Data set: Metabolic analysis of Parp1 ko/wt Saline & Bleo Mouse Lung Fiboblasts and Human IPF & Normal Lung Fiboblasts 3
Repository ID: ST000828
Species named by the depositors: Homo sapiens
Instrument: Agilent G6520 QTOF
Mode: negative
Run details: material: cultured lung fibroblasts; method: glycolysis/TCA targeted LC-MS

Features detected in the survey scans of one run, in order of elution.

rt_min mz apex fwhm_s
0.17 150.933 9.7e2 39
0.19 176.986 1.3e3 8
0.25 232.922 8.3e2 7
0.27 152.935 8.3e2 6
0.30 284.269 1.3e3 4
0.35 134.895 1.9e3 10
0.35 305.247 7.7e2 28
0.39 263.052 1.2e3 45
0.42 241.215 1.3e3 9
0.44 143.106 1.5e3 80
0.45 121.036 1.1e3 12
0.45 299.004 1.0e3 14
0.49 171.137 1.8e3 82
0.52 232.926 8.8e2 16
0.54 284.269 1.1e3 9
0.54 603.956 9.4e2 72
0.55 271.085 7.6e2 25
0.60 603.961 9.4e2 10
0.64 174.991 7.6e2 17
0.65 232.924 1.2e3 54
0.65 330.918 7.6e2 19
0.65 223.021 7.6e2 21
0.67 177.040 8.2e2 64
0.69 253.219 1.3e3 15
0.69 177.036 8.1e2 18
0.75 274.051 9.8e2 50
0.79 208.072 1.1e3 19
0.82 347.009 8.8e2 62
0.82 417.073 8.5e2 47
0.84 978.976 1.1e3 80
0.84 152.933 8.4e2 16
0.87 130.087 8.9e2 65
0.89 269.245 9.7e2 53
0.90 263.051 1.2e3 16
0.90 884.006 7.8e2 50
0.92 129.091 9.6e2 61
0.94 143.108 1.4e3 11
0.95 357.930 8.5e2 37
0.97 241.216 1.6e3 39
0.99 210.931 1.2e3 29
0.99 223.018 7.5e2 8
1.00 151.054 9.9e2 12
1.00 449.096 7.8e2 13
1.05 796.016 9.2e2 15
1.05 897.013 8.7e2 17
1.09 284.266 1.3e3 35
1.10 299.000 8.5e2 37
1.14 134.893 2.2e3 83
1.17 248.041 1.5e3 25
1.19 345.089 7.9e2 22
1.20 225.078 7.7e2 11
1.20 757.978 7.6e2 57
1.22 263.055 1.2e3 7
1.24 258.917 1.0e3 9
1.25 210.931 9.3e2 9
1.27 999.016 8.3e2 57
1.30 258.921 1.2e3 66
1.35 263.050 1.2e3 14
1.35 293.177 7.6e2 32
1.37 187.096 8.0e2 12
1.39 174.990 1.0e3 32
1.42 262.059 7.7e2 10
1.44 299.000 1.2e3 27
1.45 136.891 8.4e2 11
1.47 241.215 1.5e3 20
1.49 210.930 1.2e3 15
1.54 208.070 1.3e3 49
1.54 151.053 7.8e2 31
1.55 115.075 1.6e3 99
1.55 241.218 1.4e3 25
1.55 121.031 1.4e3 7
1.55 630.489 9.4e2 8
1.55 603.468 9.2e2 19
1.55 347.007 9.2e2 30
1.55 869.178 8.1e2 9
1.57 235.180 1.8e3 11
1.57 856.978 1.4e3 48
1.57 150.934 1.0e3 44
1.57 719.148 7.5e2 8
1.59 678.531 1.5e3 7
1.59 673.499 1.2e3 8
1.60 625.502 3.2e3 8
1.60 149.009 2.0e3 7
1.60 727.549 1.6e3 10
1.60 725.532 1.5e3 10
1.60 628.515 1.2e3 9
1.60 242.174 1.0e3 13
1.60 659.518 8.7e2 6
1.62 297.046 1.8e3 8
1.62 600.505 1.8e3 6
1.62 729.563 1.0e3 7
1.62 723.518 8.9e2 8
1.62 623.488 7.8e2 8
1.64 695.311 3.2e3 7
1.64 285.100 2.7e3 98
1.64 91.022 1.9e3 7
1.64 167.038 1.0e3 6
1.64 594.504 8.5e2 18
1.64 298.046 7.6e2 6
1.65 463.303 3.3e3 7
1.65 597.529 1.5e3 10
1.65 303.229 1.4e3 11
1.65 598.515 1.0e3 13
1.65 610.539 9.0e2 12
1.65 603.961 8.6e2 16
1.67 465.320 2.6e3 7
1.67 391.260 2.4e3 7
1.67 473.217 2.0e3 9
1.67 481.219 2.0e3 7
1.67 143.106 1.5e3 23
1.67 843.551 1.2e3 6
1.67 390.291 1.0e3 6
1.67 279.230 8.4e2 20
1.67 897.020 8.2e2 37
1.67 177.040 7.9e2 13
1.69 157.122 2.5e3 29
1.69 387.272 1.6e3 7
1.69 844.576 1.5e3 5
1.69 305.018 1.1e3 90
1.70 999.009 7.8e2 4
1.72 578.327 1.6e3 5
1.74 193.053 1.7e3 65
1.79 176.044 1.7e3 86
1.79 706.631 1.2e3 11
1.79 814.540 1.0e3 10
1.80 627.491 8.9e2 10
1.82 154.945 1.5e3 22
1.84 560.329 2.6e3 14
1.84 193.060 1.9e3 4
1.84 585.358 1.1e3 8
1.84 171.138 1.0e3 11
1.84 568.361 9.8e2 13
1.84 502.266 9.3e2 11
1.85 480.307 3.4e3 13
1.85 584.363 3.2e3 14
1.85 528.288 2.0e3 12
1.85 604.330 9.7e2 12
1.87 540.350 1.4e3 10
1.87 409.237 1.2e3 21
1.89 526.312 1.3e3 14
1.89 984.007 1.2e3 17
1.89 529.288 8.7e2 10
1.90 552.327 3.0e3 15
1.90 602.342 3.0e3 14
1.90 579.340 1.6e3 9
1.90 508.338 1.6e3 15
1.90 224.028 9.1e2 7
1.90 435.261 7.8e2 9
1.92 581.357 1.8e3 13
1.92 868.178 8.1e2 12
1.94 365.243 2.7e3 11
1.94 943.204 1.0e3 7
1.94 982.313 1.0e3 7
1.94 870.179 9.4e2 12
1.94 283.205 9.4e2 10
1.94 869.187 9.3e2 16
1.94 568.368 8.9e2 5
1.94 671.265 7.8e2 8
1.94 942.206 7.7e2 8
1.95 365.245 2.9e3 24
1.95 786.528 2.0e3 5
1.95 888.571 1.5e3 11
1.95 876.606 1.1e3 9
1.95 836.554 1.0e3 6
1.97 890.587 2.9e3 12
1.97 828.587 2.5e3 5
1.97 830.605 1.9e3 27
1.97 862.562 1.5e3 9
1.99 896.637 3.4e3 17
1.99 854.616 3.1e3 18
1.99 1062.018 3.0e3 27
1.99 735.535 1.5e3 6
1.99 812.546 1.5e3 11
1.99 869.175 1.1e3 11
1.99 878.618 1.1e3 14
1.99 898.658 9.8e2 11
1.99 867.185 8.4e2 12
1.99 1015.220 7.8e2 8
2.00 832.607 1.9e3 17
2.00 720.521 1.6e3 7
2.00 800.556 1.4e3 6
2.00 185.113 1.4e3 9
2.00 224.029 1.4e3 17
2.00 241.059 1.1e3 19
2.00 229.049 1.0e3 10
2.00 299.179 9.2e2 8
2.00 889.577 8.3e2 11
2.00 1091.239 8.0e2 6
2.02 818.306 1.4e3 18
2.02 491.341 1.0e3 6
2.02 696.314 9.9e2 21
2.04 658.537 2.7e3 25
2.04 697.506 2.1e3 24
2.04 695.310 2.1e3 25
2.04 415.487 9.2e2 9
2.05 386.326 2.1e3 10
2.05 669.563 1.3e3 15
2.05 823.600 1.3e3 11
2.05 757.587 1.3e3 17
2.05 691.979 1.2e3 8
